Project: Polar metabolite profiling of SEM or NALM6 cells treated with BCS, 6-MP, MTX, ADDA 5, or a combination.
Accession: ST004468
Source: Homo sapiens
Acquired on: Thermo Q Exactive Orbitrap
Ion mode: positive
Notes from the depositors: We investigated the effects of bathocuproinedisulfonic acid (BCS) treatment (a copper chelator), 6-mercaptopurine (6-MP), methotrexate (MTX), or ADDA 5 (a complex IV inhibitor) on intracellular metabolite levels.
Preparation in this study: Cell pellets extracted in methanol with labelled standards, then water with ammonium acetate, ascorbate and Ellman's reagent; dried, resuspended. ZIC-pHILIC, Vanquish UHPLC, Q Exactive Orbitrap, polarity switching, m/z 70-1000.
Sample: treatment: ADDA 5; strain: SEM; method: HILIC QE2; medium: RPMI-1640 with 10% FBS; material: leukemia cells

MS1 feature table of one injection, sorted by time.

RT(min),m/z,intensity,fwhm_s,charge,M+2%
10.44,178.123,1.8e5,59,-,-
10.44,295.085,1.6e5,43,-,-
10.44,330.092,1.4e5,13,-,-
10.44,388.048,1.4e5,12,-,-
10.44,305.069,1.4e5,18,-,-
10.44,422.140,1.4e5,13,-,-
10.44,167.034,1.4e5,30,-,-
10.44,118.050,1.3e5,12,-,-
10.47,368.081,1.1e6,31,-,-
10.47,164.055,9.1e5,13,-,-
10.47,285.071,6.3e5,13,-,-
10.47,354.102,5.0e5,35,-,-
10.47,160.060,4.0e5,26,-,-
10.47,277.066,3.3e5,16,-,-
10.47,335.097,3.0e5,37,-,-
10.47,290.050,2.8e5,21,-,-
10.47,209.077,2.7e5,22,-,-
10.47,345.042,2.2e5,13,-,-
10.47,406.037,2.1e5,28,-,-
10.47,460.203,1.6e5,59,-,-
10.47,284.097,1.5e5,19,-,-
10.47,146.980,1.3e5,37,-,-
10.49,206.066,1.0e6,13,-,-
10.49,158.045,7.3e5,15,-,-
10.49,290.086,4.7e5,21,-,-
10.49,307.076,4.0e5,21,-,-
10.49,350.119,3.6e5,19,-,-
10.49,182.045,3.4e5,16,-,-
10.49,140.034,3.4e5,29,-,-
10.49,154.050,3.4e5,22,-,-
10.49,262.103,3.3e5,28,-,-
10.49,113.023,3.0e5,22,-,-
10.49,460.119,2.4e5,29,-,-
10.49,449.090,2.3e5,16,-,-
10.49,381.113,2.1e5,31,-,-
10.49,396.112,2.1e5,25,-,-
10.49,245.065,2.1e5,62,-,-
10.49,419.093,1.8e5,46,-,-
10.49,388.086,1.4e5,35,-,-
10.51,168.029,1.3e6,13,-,-
10.51,226.056,1.1e6,10,-,-
10.51,248.124,8.9e5,22,-,-
10.51,273.071,8.1e5,16,-,-
10.51,186.040,5.1e5,12,-,-
10.51,141.018,4.0e5,19,-,-
10.51,247.056,3.4e5,19,-,-
10.51,169.013,2.7e5,13,-,-
10.51,353.107,2.7e5,44,-,-
10.51,317.061,2.5e5,13,-,-
10.51,394.108,2.4e5,7,-,-
10.51,355.097,2.3e5,25,-,-
10.51,142.050,2.3e5,34,-,-
10.51,90.055,2.0e5,31,-,-
10.51,444.077,1.7e5,7,-,-
10.51,607.101,1.6e5,10,-,-
10.51,88.022,1.4e5,486,-,-
10.54,560.135,3.9e5,27,-,-
10.54,571.124,3.3e5,13,-,-
10.54,171.040,2.7e5,25,-,-
10.54,218.077,2.2e5,13,-,-
10.54,246.985,2.0e5,12,-,-
10.54,311.108,1.8e5,56,-,-
10.54,302.050,1.7e5,66,-,-
10.54,270.060,1.5e5,28,-,-
10.59,337.087,1.6e6,51,1,-
10.59,288.071,6.4e5,15,-,-
10.59,246.060,3.3e5,31,-,-
10.59,439.020,2.3e5,12,-,-
10.59,210.040,1.7e5,12,-,-
10.59,369.084,1.6e5,18,-,-
10.59,140.126,1.3e5,141,-,-
10.61,392.081,1.7e5,15,-,-
10.61,459.088,1.5e5,50,-,-
10.64,245.113,3.2e5,13,-,-
10.64,209.003,2.3e5,19,-,-
10.64,384.076,2.1e5,10,-,-
10.64,184.181,2.1e5,491,-,-
10.64,183.040,2.0e5,18,-,-
10.64,345.056,1.7e5,38,-,-
10.64,137.071,1.4e5,149,-,-
10.64,194.085,1.4e5,183,-,-
10.66,113.107,1.1e6,205,-,-
10.66,201.051,4.7e5,13,-,-
10.69,371.129,1.2e6,33,1,-
10.69,332.108,3.5e5,18,-,-
10.69,475.095,2.6e5,38,-,-
10.69,230.113,1.4e5,37,-,-
10.71,335.073,6.9e5,13,-,-
10.71,95.060,6.0e5,47,-,-
10.71,347.059,3.5e5,21,-,-
10.71,375.089,2.5e5,37,-,-
10.71,290.145,1.7e5,12,-,-
10.74,390.102,3.5e5,21,-,-
10.74,248.087,1.4e5,13,-,-
10.74,357.055,1.4e5,12,-,-
10.74,112.087,1.4e5,41,-,-
10.76,626.119,3.1e5,16,-,-
10.79,285.094,1.5e5,119,-,-
10.81,339.103,1.5e6,31,1,-
10.81,598.000,1.0e6,25,1,17
10.81,264.071,7.9e5,41,-,-
10.81,230.027,6.9e5,38,-,-
10.81,295.077,5.9e5,13,-,-
10.81,223.075,2.0e5,13,-,-
10.81,203.053,1.7e5,9,-,-
10.81,317.048,1.4e5,27,-,-
10.84,319.077,9.2e5,22,1,-
10.84,306.081,4.3e5,56,-,-
10.84,360.054,3.8e5,19,-,-
10.84,517.129,3.5e5,36,1,-
10.84,342.043,2.5e5,31,-,-
10.84,467.114,1.7e5,34,-,-
10.86,430.108,5.7e5,21,1,-
10.86,531.157,4.7e5,16,1,-
10.86,394.097,2.3e5,47,-,-
10.86,376.134,1.6e5,38,-,-
10.86,147.092,1.3e5,178,-,-
10.88,329.061,1.4e6,16,1,-
10.88,289.066,4.4e5,16,-,-
10.88,385.027,3.4e5,12,-,-
10.88,346.076,2.6e5,49,-,-
10.88,164.103,2.2e5,24,-,-
10.88,104.107,1.8e5,41,-,-
10.88,392.129,1.5e5,15,-,-
10.88,391.035,1.5e5,10,-,-
10.88,447.067,1.5e5,9,-,-
10.88,324.058,1.4e5,9,-,-
10.91,139.123,1.4e6,371,-,-
10.91,277.103,5.0e5,10,-,-
10.91,325.064,2.2e5,15,-,-
10.91,311.050,1.5e5,16,-,-
10.91,277.055,1.3e5,13,-,-
10.93,484.129,6.7e5,18,1,-
10.93,467.101,2.9e5,12,-,-
10.93,449.090,1.9e5,13,-,-
10.93,529.141,1.7e5,15,-,-
10.93,279.082,1.6e5,36,-,-
10.93,716.122,1.6e5,31,-,-
10.96,377.082,1.2e6,41,1,-
10.96,362.069,6.3e5,10,-,-
10.96,476.114,1.9e5,16,-,-
10.96,161.056,1.5e5,18,-,-
10.98,318.093,6.4e5,15,1,-
10.98,318.081,4.4e5,21,-,-
10.98,385.087,1.7e5,40,-,-
11.01,363.102,1.8e5,31,-,-
11.03,376.098,4.1e5,18,-,-
11.03,273.037,2.7e5,16,-,-
11.03,288.082,2.0e5,13,-,-
11.03,412.097,1.4e5,28,-,-
11.06,448.119,1.4e6,16,1,-
11.06,348.055,1.3e6,13,1,-
11.06,236.076,7.2e5,19,-,-
11.06,389.080,5.5e5,16,-,-
11.06,274.055,4.3e5,21,-,-
11.06,403.097,2.7e5,59,-,-
11.06,253.045,1.5e5,15,-,-
11.08,304.066,1.3e6,16,1,-
11.08,349.087,1.1e6,18,1,-
11.08,331.077,8.2e5,18,-,-
11.08,229.045,7.5e5,12,-,-
11.08,366.102,6.0e5,16,-,-
11.08,310.076,4.0e5,32,-,-
11.08,275.039,3.1e5,16,-,-
11.08,292.066,2.3e5,47,-,-
11.08,262.056,1.6e5,37,-,-
11.08,896.062,1.5e5,12,-,-
11.08,411.124,1.4e5,22,-,-
11.11,308.097,6.4e5,31,-,-
11.11,320.060,6.2e5,78,1,-
11.11,759.973,3.3e5,19,1,-
11.11,370.097,2.2e5,53,-,-
11.11,567.061,1.6e5,15,-,-
11.11,753.969,1.5e5,13,-,-
11.13,584.088,1.2e6,13,1,-
11.13,282.081,3.7e5,19,-,-
11.13,180.050,3.2e5,12,-,-
11.13,424.108,3.2e5,21,-,-
11.13,165.051,2.5e5,19,-,-
11.13,551.952,2.3e5,24,-,-
11.13,342.092,2.1e5,22,-,-
11.13,222.061,2.0e5,28,-,-
11.13,81.998,1.7e5,13,-,-
11.13,305.061,1.7e5,13,-,-
11.16,461.103,8.6e5,12,1,-
11.16,479.114,6.6e5,15,1,-
11.16,422.035,6.4e5,13,-,-
11.16,314.107,5.7e5,21,-,-
11.16,589.009,4.7e5,16,1,19
11.16,627.948,4.1e5,19,1,-
11.16,336.103,3.4e5,19,-,-
11.16,252.071,2.1e5,21,-,-
11.16,348.092,2.0e5,29,-,-
11.16,746.097,1.8e5,16,-,-
11.16,261.061,1.5e5,27,-,-
11.16,560.924,1.4e5,12,-,-
11.16,141.018,1.4e5,13,-,-
11.18,348.070,7.9e5,30,-,-
11.18,236.124,3.9e5,19,-,-
11.18,409.108,2.5e5,43,-,-
